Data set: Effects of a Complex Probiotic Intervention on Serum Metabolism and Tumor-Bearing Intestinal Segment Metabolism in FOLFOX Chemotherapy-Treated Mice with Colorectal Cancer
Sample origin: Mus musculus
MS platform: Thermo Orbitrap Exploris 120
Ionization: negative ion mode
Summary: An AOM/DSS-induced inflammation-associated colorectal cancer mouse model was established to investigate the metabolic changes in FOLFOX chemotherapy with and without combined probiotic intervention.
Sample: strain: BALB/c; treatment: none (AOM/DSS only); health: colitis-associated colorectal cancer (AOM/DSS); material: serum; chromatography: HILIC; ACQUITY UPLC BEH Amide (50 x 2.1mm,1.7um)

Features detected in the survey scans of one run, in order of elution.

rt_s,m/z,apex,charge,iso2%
228,296.051,4.8e4,-,-
228,368.976,2.8e4,-,-
228,146.958,2.7e4,-,-
228,555.077,2.4e4,-,-
228,579.038,2.4e4,-,-
228,532.982,2.2e4,-,-
228,341.109,2.2e4,-,-
229,378.054,3.2e4,-,-
229,574.993,2.8e4,-,-
229,469.029,2.2e4,-,-
229,450.979,2.1e4,-,-
230,174.040,6.4e5,-,-
230,404.104,1.5e5,1,-
230,401.129,5.5e4,-,-
230,256.091,4.6e4,-,-
230,342.139,2.6e4,-,-
231,196.070,1.9e4,-,-
232,174.088,2.6e5,1,-
232,259.065,9.8e4,1,-
232,131.082,7.9e4,-,-
232,237.083,4.4e4,-,-
233,146.045,5.4e5,1,-
233,152.059,5.0e5,-,-
233,231.023,9.3e4,-,-
233,237.037,8.7e4,-,-
233,250.030,4.4e4,-,-
233,173.056,4.1e4,-,-
233,256.044,3.9e4,-,-
233,332.033,3.2e4,-,-
233,168.027,3.0e4,-,-
233,338.047,2.7e4,-,-
233,321.094,2.3e4,-,-
233,314.096,2.2e4,-,-
234,414.036,2.2e4,-,-
234,307.114,2.2e4,-,-
236,167.931,3.1e4,-,-
236,147.963,3.1e4,-,-
237,300.085,3.9e5,-,-
237,226.048,3.4e5,-,-
237,404.069,3.9e4,-,-
237,232.978,3.5e4,-,-
237,247.989,2.3e4,-,-
237,407.044,1.9e4,-,-
238,146.959,2.8e4,-,-
239,442.992,2.3e4,-,-
240,239.114,3.8e5,1,-
240,133.014,2.0e5,-,-
240,324.092,9.9e4,-,-
240,321.117,5.3e4,-,-
240,508.963,2.9e4,-,-
241,386.032,2.2e4,-,-
241,590.966,2.1e4,-,-
241,312.108,2.1e4,-,-
241,466.953,1.9e4,-,-
243,426.960,3.9e4,-,-
243,236.952,3.1e4,1,-
243,463.011,2.5e4,-,-
243,225.099,1.6e5,-,-
243,162.939,3.7e4,-,-
243,310.076,2.9e4,-,-
244,235.953,2.6e5,-,-
244,313.930,1.8e5,-,-
244,278.000,1.1e5,-,-
244,391.907,3.7e4,-,-
244,355.977,3.6e4,-,-
244,381.008,2.9e4,-,-
244,314.929,2.8e4,-,-
244,315.926,2.1e4,-,-
244,360.989,2.0e4,-,-
246,133.014,1.4e6,-,-
246,288.949,1.1e6,-,-
247,309.279,5.4e4,-,-
247,203.067,4.5e4,-,-
247,146.024,3.4e4,-,-
247,214.831,2.6e4,-,-
248,141.016,1.7e6,-,-
248,89.024,1.7e6,1,-
248,195.926,1.6e6,-,-
248,336.857,1.3e6,-,-
248,176.916,1.1e6,-,-
248,456.806,9.4e5,-,-
248,254.893,9.0e5,-,-
248,88.988,6.6e5,-,-
248,97.959,6.1e5,-,-
248,98.964,5.6e5,-,-
248,314.875,4.7e5,-,-
248,259.838,4.4e5,-,-
248,303.232,4.2e5,1,-
248,352.831,3.9e5,-,-
248,292.894,3.2e5,-,-
248,232.882,2.8e5,-,-
248,118.941,2.8e5,-,-
248,314.859,2.7e5,-,-
248,103.040,2.4e5,-,-
248,79.957,2.4e5,-,-
248,218.904,2.2e5,-,-
248,179.882,1.8e5,-,-
248,116.071,1.5e5,-,-
248,112.051,1.4e5,-,-
248,474.777,1.3e5,-,-
